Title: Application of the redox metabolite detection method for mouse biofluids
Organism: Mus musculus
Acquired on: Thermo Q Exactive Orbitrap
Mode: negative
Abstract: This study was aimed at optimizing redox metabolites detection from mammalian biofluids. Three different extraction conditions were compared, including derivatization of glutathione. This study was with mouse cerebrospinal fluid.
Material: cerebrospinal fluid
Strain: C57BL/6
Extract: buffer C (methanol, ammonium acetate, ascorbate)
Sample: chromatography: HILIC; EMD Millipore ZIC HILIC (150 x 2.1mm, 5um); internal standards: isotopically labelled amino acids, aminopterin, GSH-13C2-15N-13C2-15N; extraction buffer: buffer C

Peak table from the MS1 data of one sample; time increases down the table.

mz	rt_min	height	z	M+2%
338.885	19.11	2.1e4	-	-
372.894	19.12	6.1e4	-	-
336.889	19.12	4.1e4	-	-
500.815	19.12	3.7e4	-	-
220.147	19.12	3.2e4	-	-
340.909	19.12	2.5e4	-	-
375.875	19.12	2.3e4	-	-
169.098	19.12	2.1e4	-	-
159.103	19.12	2.1e4	-	-
116.080	19.12	2.1e4	-	-
540.807	19.12	2.0e4	-	-
403.875	19.12	1.9e4	-	-
558.803	19.12	1.9e4	-	-
458.859	19.12	1.9e4	-	-
117.056	19.12	1.8e4	-	-
291.895	19.14	7.8e4	-	-
311.891	19.14	6.6e4	-	-
434.843	19.14	5.0e4	-	-
391.867	19.14	3.3e4	-	-
416.842	19.14	2.7e4	-	-
364.874	19.14	9.3e4	-	-
303.903	19.14	3.7e4	-	-
409.867	19.14	3.7e4	-	-
470.838	19.14	3.2e4	-	-
230.936	19.14	2.6e4	-	-
103.040	19.14	2.5e4	-	-
462.849	19.14	2.3e4	-	-
221.182	19.14	2.2e4	-	-
406.881	19.14	2.2e4	-	-
346.915	19.14	2.1e4	-	-
375.869	19.14	1.9e4	-	-
388.865	19.14	1.8e4	-	-
344.878	19.17	7.6e4	-	-
397.860	19.17	6.8e4	-	-
629.787	19.17	4.9e4	-	-
576.803	19.17	4.8e4	-	-
450.842	19.17	4.6e4	-	-
235.121	19.17	4.3e4	-	-
503.824	19.17	4.1e4	-	-
682.770	19.17	3.7e4	-	-
601.800	19.17	2.9e4	-	-
384.876	19.17	2.8e4	-	-
580.814	19.17	2.3e4	-	-
350.893	19.17	2.2e4	-	-
190.036	19.17	2.0e4	-	-
224.083	19.17	2.0e4	-	-
621.798	19.17	2.0e4	-	-
153.092	19.17	1.9e4	-	-
674.781	19.17	1.8e4	-	-
456.857	19.19	2.0e4	-	-
306.985	19.19	7.9e4	-	-
417.856	19.19	5.4e4	-	-
356.885	19.19	5.0e4	-	-
416.947	19.19	4.3e4	-	-
257.981	19.19	4.0e4	-	-
456.940	19.19	2.8e4	-	-
111.045	19.19	2.2e4	-	-
715.756	19.22	4.2e4	-	-
279.233	19.22	3.7e4	-	-
609.790	19.22	3.3e4	-	-
662.772	19.22	2.9e4	-	-
515.831	19.22	2.9e4	-	-
495.835	19.22	2.8e4	-	-
112.040	19.22	2.3e4	-	-
523.820	19.24	5.3e4	-	-
821.720	19.24	4.3e4	-	-
386.881	19.24	4.0e4	-	-
788.737	19.24	3.7e4	-	-
548.815	19.24	2.9e4	-	-
841.720	19.24	2.7e4	-	-
826.734	19.24	2.6e4	-	-
598.810	19.24	2.2e4	-	-
631.797	19.24	2.2e4	-	-
116.080	19.24	2.0e4	-	-
858.048	19.24	1.9e4	-	-
556.807	19.26	4.0e4	-	-
505.834	19.26	2.2e4	-	-
76.970	19.27	1.4e5	-	-
894.704	19.27	3.8e4	-	-
568.815	19.27	2.6e4	-	-
768.740	19.27	2.6e4	-	-
518.850	19.27	1.9e4	-	-
735.752	19.29	2.8e4	-	-
419.867	19.29	2.5e4	-	-
114.020	19.29	2.3e4	-	-
333.899	19.29	1.9e4	-	-
558.817	19.29	1.9e4	-	-
684.781	19.31	2.8e4	-	-
717.767	19.32	2.4e4	-	-
154.087	19.32	2.1e4	-	-
100.982	19.34	2.9e4	-	-
916.703	19.34	2.5e4	-	-
640.782	19.34	2.4e4	-	-
172.142	19.34	2.2e4	-	-
149.010	19.34	2.2e4	-	-
439.863	19.36	4.7e4	-	-
767.752	19.37	3.5e4	-	-
200.174	19.37	2.7e4	-	-
257.981	19.37	2.3e4	-	-
845.729	19.39	3.9e4	-	-
